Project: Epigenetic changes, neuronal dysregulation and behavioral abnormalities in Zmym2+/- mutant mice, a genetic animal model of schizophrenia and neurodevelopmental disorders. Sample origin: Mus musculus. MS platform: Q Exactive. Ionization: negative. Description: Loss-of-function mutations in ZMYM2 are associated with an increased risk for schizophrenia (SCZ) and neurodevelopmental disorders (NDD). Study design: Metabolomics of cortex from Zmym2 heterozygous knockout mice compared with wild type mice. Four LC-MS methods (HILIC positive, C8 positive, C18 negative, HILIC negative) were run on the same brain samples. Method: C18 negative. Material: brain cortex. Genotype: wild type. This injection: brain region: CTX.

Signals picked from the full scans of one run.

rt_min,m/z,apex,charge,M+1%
8.96,121.999,3.3e5,-,-
8.98,146.963,3.1e5,-,-
9.02,140.986,5.1e5,-,-
9.02,146.963,3.1e5,-,-
9.03,117.929,6.4e5,-,-
9.03,88.988,5.3e5,-,-
9.05,87.925,5.1e5,-,-
9.06,117.929,7.6e5,-,-
9.06,88.988,5.6e5,-,-
9.07,138.970,3.5e5,-,-
9.08,229.180,5.2e5,1,15
9.09,140.986,5.5e5,-,-
9.10,98.956,5.8e5,-,-
9.10,88.988,4.9e5,-,-
9.12,325.201,1.3e6,1,19
9.13,407.280,3.3e5,1,33
9.13,88.988,5.0e5,-,-
9.14,122.976,9.2e5,-,-
9.14,140.986,5.1e5,-,-
9.14,112.986,1.2e6,-,-
9.15,88.988,5.3e5,-,-
9.15,98.956,5.4e5,-,-
9.17,112.986,1.2e6,1,2
9.17,117.929,7.3e5,-,-
9.22,112.986,1.2e6,-,-
9.22,122.976,9.1e5,-,-
9.22,140.986,4.9e5,-,-
9.22,87.925,4.8e5,-,-
9.24,88.988,5.2e5,-,-
9.26,117.929,7.2e5,-,-
9.27,122.976,9.2e5,-,-
9.27,88.988,5.2e5,-,-
9.27,98.956,6.0e5,-,-
9.29,122.976,9.3e5,-,-
9.30,117.929,7.4e5,-,-
9.33,88.988,5.1e5,-,-
9.34,140.986,5.0e5,-,-
9.35,293.175,1.4e6,-,-
9.36,140.986,4.8e5,-,-
9.36,236.105,3.5e5,1,15
9.37,122.976,9.0e5,-,-
9.38,98.956,5.5e5,-,-
9.38,88.988,5.1e5,-,-
9.38,121.999,3.4e5,-,-
9.40,140.986,4.8e5,-,-
9.42,98.956,5.9e5,-,-
9.43,117.929,7.4e5,-,-
9.43,122.976,9.2e5,1,3
9.45,257.175,2.0e6,1,15
9.46,88.988,4.7e5,-,-
9.49,88.988,4.7e5,-,-
9.49,122.976,9.0e5,-,-
9.49,98.956,5.7e5,-,-
9.49,140.986,5.1e5,-,-
9.49,121.999,3.5e5,-,-
9.50,117.929,7.6e5,-,-
9.50,114.934,3.8e5,-,-
9.50,146.963,3.2e5,-,-
9.52,117.929,8.3e5,-,-
9.52,87.925,5.0e5,-,-
9.52,88.988,5.0e5,-,-
9.52,121.999,4.2e5,-,-
9.52,138.970,4.1e5,-,-
9.55,112.986,1.4e6,-,-
9.55,122.976,9.6e5,-,-
9.55,118.918,7.7e5,-,-
9.55,129.976,6.1e5,-,-
9.55,98.956,5.7e5,-,-
9.57,329.197,3.2e5,-,-
9.59,112.986,1.1e6,-,-
9.62,309.170,1.4e6,1,19
9.62,98.956,5.4e5,-,-
9.62,140.986,4.7e5,-,-
9.62,112.986,1.2e6,-,-
9.62,122.976,9.3e5,-,-
9.62,117.929,8.0e5,-,-
9.65,88.988,5.4e5,-,-
9.67,117.929,7.8e5,-,-
9.68,140.986,5.1e5,-,-
9.70,150.963,3.3e5,-,-
9.71,98.956,4.2e5,-,-
9.72,174.956,1.7e6,-,-
9.72,112.986,1.3e6,1,2
9.72,122.976,9.7e5,-,-
9.72,118.918,8.2e5,-,-
9.72,117.929,8.2e5,-,-
9.72,98.956,5.7e5,-,-
9.72,88.988,5.1e5,-,-
9.72,121.999,4.1e5,-,-
9.73,329.212,7.0e5,1,24
9.73,233.118,4.4e5,1,15
9.73,189.128,4.1e5,1,17
9.73,415.210,4.1e5,1,27
9.75,224.165,3.7e5,1,13
9.76,122.976,8.8e5,-,-
9.77,140.986,4.6e5,-,-
9.81,89.024,1.3e6,-,-
9.83,117.929,7.3e5,-,-
9.84,243.196,2.2e6,1,15
9.85,112.986,1.2e6,-,-
9.85,117.929,7.5e5,-,-
9.85,239.129,6.2e5,-,-
9.85,140.986,4.6e5,-,-
9.86,122.976,9.3e5,-,-
9.86,121.999,3.7e5,-,-
9.86,140.986,4.3e5,-,-
9.87,195.139,5.2e5,-,-
9.87,118.918,8.1e5,-,-
9.88,121.999,3.7e5,-,-
9.89,287.222,4.1e5,-,-
9.91,152.986,3.3e5,-,-
9.92,140.986,4.2e5,-,-
9.92,88.988,4.4e5,-,-
9.94,122.976,8.3e5,-,-
9.95,343.212,1.5e6,1,19
9.95,140.986,4.5e5,-,-
9.96,122.976,8.5e5,-,-
9.96,88.988,4.5e5,-,-
9.98,118.918,8.2e5,-,-
9.98,117.929,7.8e5,-,-
9.98,415.317,4.6e5,1,21
10.01,140.986,4.2e5,-,-
10.02,140.986,4.6e5,-,-
10.03,88.988,4.5e5,-,-
10.05,122.976,8.9e5,-,-
10.05,117.929,7.9e5,-,-
10.05,112.986,1.2e6,1,3
10.05,118.918,9.1e5,-,-
10.08,118.918,9.4e5,-,-
10.08,122.976,8.6e5,-,-
10.08,188.971,7.4e5,-,-
10.10,241.181,3.5e5,1,16
10.11,194.082,2.3e6,1,10
10.11,121.999,4.6e5,1,6
10.11,152.986,3.2e5,-,-
10.13,117.929,7.6e5,-,-
10.13,140.986,4.6e5,-,-
10.13,112.986,1.2e6,-,-
10.13,118.918,9.4e5,-,-
10.15,122.976,8.9e5,1,3
10.16,271.191,2.2e6,1,15
10.17,117.929,7.4e5,-,-
10.18,122.976,8.6e5,-,-
10.18,140.986,4.1e5,-,-
10.18,112.986,1.1e6,-,-
10.20,118.918,8.8e5,-,-
10.22,112.986,1.1e6,-,-
10.23,118.918,9.5e5,-,-
10.24,512.298,9.7e5,1,29
10.24,112.986,1.2e6,-,-
10.25,122.976,9.2e5,-,-
10.25,98.956,5.1e5,-,-
10.25,88.988,4.5e5,-,-
10.25,140.986,4.3e5,-,-
10.25,255.196,3.4e5,1,17
10.26,112.985,1.1e6,-,-
10.27,117.929,7.5e5,-,-
10.27,114.934,3.7e5,-,-
10.27,393.249,3.7e5,1,20
10.30,118.918,9.8e5,-,-
10.30,140.986,4.1e5,-,-
10.30,138.970,3.3e5,-,-
10.31,112.985,1.1e6,-,-
10.31,88.988,4.1e5,-,-
10.31,202.941,4.0e5,-,-
10.32,266.103,1.1e6,-,-
10.32,117.929,7.7e5,-,-
10.33,98.956,4.5e5,-,-
10.34,112.986,1.2e6,-,-
10.36,98.956,4.2e5,-,-
10.37,118.918,1.0e6,-,-
10.37,117.929,7.7e5,-,-
10.37,122.976,8.8e5,-,-
10.38,88.988,4.1e5,-,-
10.39,112.985,1.0e6,-,-
10.41,88.988,4.0e5,-,-
10.42,122.976,7.5e5,-,-
10.42,538.314,5.2e5,1,29
10.43,112.986,1.2e6,-,-
10.43,98.956,4.4e5,-,-
10.43,140.986,4.0e5,-,-
10.43,117.929,7.6e5,-,-
10.45,263.165,4.5e5,1,22
10.46,118.918,1.0e6,-,-
10.48,140.986,3.8e5,-,-
10.49,98.956,4.2e5,-,-
10.50,117.929,8.0e5,-,-
10.52,140.986,3.9e5,-,-
10.52,112.986,1.1e6,-,-
10.52,118.918,1.0e6,-,-
10.53,140.986,3.8e5,-,-
10.55,117.929,7.7e5,-,-
10.55,112.986,1.2e6,-,-
10.55,122.976,9.1e5,-,-
10.55,121.999,4.9e5,-,-
10.55,98.956,4.5e5,-,-
10.56,88.988,3.6e5,-,-
10.56,122.976,8.0e5,-,-
10.58,140.986,3.7e5,-,-
10.59,450.262,9.2e5,1,23
